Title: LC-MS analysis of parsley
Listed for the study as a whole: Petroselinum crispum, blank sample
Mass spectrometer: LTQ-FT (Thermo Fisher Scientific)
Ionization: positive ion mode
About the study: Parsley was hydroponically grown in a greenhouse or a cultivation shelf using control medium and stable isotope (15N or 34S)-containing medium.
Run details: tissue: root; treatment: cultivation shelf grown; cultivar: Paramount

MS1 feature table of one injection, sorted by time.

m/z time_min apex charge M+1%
846.3109 13.15 3.8e4 1 30
1008.3642 13.15 2.1e4 1 36
867.2395 13.19 3.9e4 1 31
503.2092 13.19 3.3e4 - -
547.2354 13.22 8.3e4 1 15
1044.3840 13.22 5.3e4 - -
1065.3130 13.22 2.9e4 - -
1026.3749 13.29 3.2e4 1 39
1047.3039 13.29 2.9e4 1 43
885.2503 13.29 2.8e4 1 26
543.1178 13.29 2.7e4 1 19
864.3208 13.32 4.6e4 1 29
527.1592 13.32 2.2e4 1 14
183.0865 13.32 1.8e4 - -
783.2168 13.36 4.9e4 1 22
900.2060 13.36 2.4e4 1 33
622.1683 13.36 2.1e4 2 42
793.2270 13.36 2.0e4 2 56
263.0166 13.40 3.3e4 - -
607.1723 13.40 2.2e4 1 22
883.2577 13.44 3.0e4 2 64
712.7013 13.44 2.4e4 2 50
712.1994 13.48 5.9e4 1 21
738.1514 13.48 5.9e4 1 42
476.1613 13.48 2.3e4 1 14
404.1778 13.48 1.8e4 - -
270.1185 13.48 1.7e4 - -
541.1415 13.55 5.2e4 1 9
460.2027 13.55 1.7e4 1 14
541.6435 13.59 1.6e4 - -
242.0872 13.63 4.6e4 1 6
603.0855 13.67 2.0e4 - -
478.1589 13.74 2.7e4 - -
513.1217 13.74 1.9e4 - -
492.1926 13.74 1.7e4 - -
607.1166 13.78 4.4e4 1 18
606.1088 13.78 2.7e4 - -
475.0743 13.82 5.9e4 - -
193.0708 13.82 5.3e4 - -
249.0372 13.82 4.4e4 - -
864.3188 13.82 3.9e4 - -
885.2481 13.82 2.9e4 - -
742.2067 13.82 2.8e4 1 29
385.1341 13.82 2.0e4 - -
685.2394 13.85 2.8e4 - -
1026.3715 13.85 2.5e4 - -
418.1347 13.85 1.7e4 - -
309.1293 13.85 1.5e4 - -
659.1427 13.89 9.5e4 1 16
340.1603 13.89 7.5e4 - -
409.1565 13.89 5.6e4 - -
305.1708 13.89 5.5e4 - -
662.2135 13.89 5.3e4 1 20
332.5619 13.89 3.5e4 - -
348.0705 13.89 3.1e4 - -
683.1427 13.89 3.0e4 1 28
405.1617 13.89 3.0e4 - -
624.2345 13.89 2.5e4 - -
645.1642 13.89 2.3e4 - -
634.2552 13.89 2.3e4 - -
340.1239 13.89 2.0e4 - -
356.1188 13.89 1.9e4 - -
277.1032 13.89 1.7e4 - -
627.1764 13.89 1.5e4 - -
377.0481 13.89 1.5e4 - -
440.1763 13.92 9.4e4 1 13
464.1763 13.92 9.3e4 1 17
928.2708 13.92 8.2e4 1 34
400.1815 13.92 7.9e4 - -
307.0833 13.92 7.0e4 1 22
465.2081 13.92 6.7e4 1 19
525.1678 13.92 6.3e4 1 29
724.2867 13.92 5.9e4 1 32
812.2596 13.92 5.8e4 - -
354.1395 13.92 5.8e4 - -
883.2669 13.92 4.3e4 1 31
952.2725 13.92 3.7e4 - -
384.1502 13.92 3.7e4 - -
426.1971 13.92 3.6e4 - -
412.1815 13.92 3.0e4 - -
592.2447 13.92 2.9e4 - -
606.2142 13.92 2.9e4 - -
646.1757 13.92 2.8e4 - -
594.2142 13.92 2.8e4 - -
563.1236 13.92 2.7e4 - -
613.8519 13.92 2.7e4 - -
357.2133 13.92 2.6e4 - -
517.7157 13.92 2.6e4 - -
508.1657 13.92 2.5e4 1 32
581.5455 13.92 2.4e4 - -
494.1871 13.92 2.4e4 - -
562.9499 13.92 2.3e4 - -
472.2024 13.92 2.3e4 - -
690.5766 13.92 2.2e4 - -
444.2076 13.92 2.2e4 - -
526.1577 13.92 2.1e4 - -
552.4693 13.92 2.1e4 - -
649.9596 13.92 2.1e4 - -
914.2919 13.92 2.0e4 - -
962.2382 13.92 2.0e4 - -
416.2125 13.92 2.0e4 - -
750.2006 13.92 2.0e4 - -
1120.6017 13.92 2.0e4 - -
386.1657 13.92 1.9e4 - -
907.2670 13.92 1.8e4 - -
1124.1038 13.92 1.8e4 - -
368.1552 13.92 1.8e4 - -
967.4128 13.92 1.8e4 - -
959.6713 13.92 1.7e4 - -
480.4098 13.92 1.7e4 - -
747.0846 13.92 1.7e4 - -
561.1937 13.92 1.7e4 - -
1127.6274 13.92 1.6e4 - -
673.2181 13.92 1.6e4 - -
414.1970 13.94 1.0e5 - -
546.2027 13.94 1.0e5 1 20
499.1468 13.94 5.9e4 2 34
508.1712 13.94 5.6e4 1 14
530.1718 13.94 4.3e4 - -
468.1715 13.94 3.2e4 1 26
736.2074 13.94 3.1e4 - -
301.0433 13.94 3.0e4 - -
386.2021 13.94 2.8e4 - -
390.1395 13.94 2.7e4 1 19
478.1256 13.94 2.6e4 - -
650.2071 13.94 2.6e4 1 32
728.2608 13.94 2.4e4 - -
964.8187 13.94 2.4e4 - -
843.0919 13.94 2.4e4 - -
519.2100 13.94 2.3e4 1 30
524.6255 13.94 2.3e4 2 38
614.7375 13.94 2.3e4 - -
562.0705 13.94 2.2e4 - -
446.1513 13.94 2.1e4 - -
647.2143 13.94 2.0e4 - -
612.6438 13.94 1.9e4 - -
560.1822 13.94 1.8e4 - -
516.9718 13.94 1.8e4 - -
677.0186 13.94 1.7e4 - -
675.7470 13.94 1.6e4 - -
467.0801 13.94 1.6e4 - -
613.8249 13.94 1.5e4 - -
748.6393 13.94 1.5e4 - -
256.1293 13.97 9.6e4 - -
807.2160 13.97 8.4e4 1 25
339.0922 13.97 7.6e4 - -
786.2865 13.97 6.5e4 1 29
488.2338 13.97 5.3e4 1 17
514.1765 13.97 3.6e4 1 26
723.2185 13.97 3.3e4 1 32
685.1696 13.97 2.9e4 1 19
438.1718 13.97 2.8e4 - -
430.1919 13.97 2.6e4 - -
321.0816 13.97 2.4e4 - -
356.1551 13.97 2.2e4 - -
613.8401 13.97 2.1e4 - -
628.1762 13.97 1.9e4 - -
691.2097 13.97 1.8e4 - -
483.1108 14.01 1.7e4 - -
517.2234 14.04 2.4e4 - -
500.2338 14.04 1.8e4 - -
744.2758 14.04 1.6e4 - -
765.2050 14.08 2.5e4 1 30
321.9617 14.08 1.9e4 - -
388.1811 14.11 3.5e4 1 12
409.1104 14.11 3.0e4 1 15
229.1547 14.11 2.8e4 1 14
627.1159 14.11 1.9e4 1 20
322.1131 14.15 4.8e4 1 13
222.0607 14.19 2.6e4 - -
613.1368 14.19 2.1e4 1 19
585.1051 14.26 9.1e4 1 15
564.1758 14.26 6.2e4 1 17
237.0605 14.26 3.7e4 1 9
242.9901 14.26 3.5e4 - -
601.0688 14.26 2.5e4 1 19
344.0909 14.26 2.1e4 - -
201.0029 14.30 2.1e4 - -
354.0850 14.38 4.8e4 1 9
387.9356 14.38 2.3e4 1 15
201.0030 14.41 3.1e4 1 5
596.0293 14.49 6.5e4 1 55
531.0637 14.53 2.3e4 1 14
489.1921 14.57 3.4e4 1 16
723.1937 14.57 1.7e4 1 29
663.1417 14.72 3.0e4 1 21
455.0476 14.76 5.2e4 1 14
210.0608 14.76 3.1e4 - -
589.0683 14.79 1.1e5 1 15
342.0851 14.79 4.8e4 1 9
532.1355 14.79 1.9e4 2 44
615.1242 14.87 2.9e4 1 24
409.0188 14.90 8.1e4 - -
524.1015 14.90 2.3e4 2 52
193.0335 14.90 1.5e4 1 14
193.0340 14.98 3.8e4 - -
423.0167 15.02 7.3e4 1 10
402.0875 15.02 2.1e4 1 12
599.0566 15.05 3.8e4 1 25
193.0343 15.09 4.1e4 1 6
